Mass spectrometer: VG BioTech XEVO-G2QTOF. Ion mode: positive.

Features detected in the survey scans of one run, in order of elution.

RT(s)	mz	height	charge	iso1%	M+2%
763	184.135	3.5e2	-	-	-
763	428.999	1.5e2	-	-	-
763	129.064	1.4e2	-	-	-
763	86.080	1.4e2	-	-	-
763	240.161	4.0e2	-	-	-
763	351.194	3.2e2	-	-	-
763	111.090	1.8e2	-	-	-
764	146.982	4.6e2	-	-	-
764	124.087	4.2e2	-	-	-
764	347.184	3.0e2	-	-	-
764	290.144	1.8e2	-	-	-
764	114.096	1.5e2	-	-	-
764	191.960	1.5e2	-	-	-
765	363.152	2.7e2	-	-	-
765	429.245	1.8e2	-	-	-
765	70.065	1.8e2	-	-	-
765	114.092	1.3e2	-	-	-
765	349.179	4.8e2	-	-	-
765	234.964	4.1e2	-	-	-
765	367.191	3.0e2	-	-	-
765	233.085	2.0e2	-	-	-
768	112.091	1.3e2	-	-	-
769	154.966	4.7e2	-	-	-
769	284.908	2.1e2	-	-	-
769	286.914	1.4e2	-	-	-
770	178.990	4.6e2	-	-	-
770	137.963	3.3e2	-	-	-
770	163.035	2.8e2	-	-	-
770	170.964	2.5e2	-	-	-
770	160.979	2.0e2	-	-	-
770	127.966	1.5e2	-	-	-
770	108.023	1.5e2	-	-	-
770	243.887	1.3e2	-	-	-
770	179.994	1.3e2	-	-	-
771	92.500	2.1e2	-	-	-
771	256.924	2.3e2	-	-	-
771	242.978	1.4e2	-	-	-
772	125.962	2.9e2	-	-	-
772	181.978	1.8e2	-	-	-
772	124.956	1.6e2	-	-	-
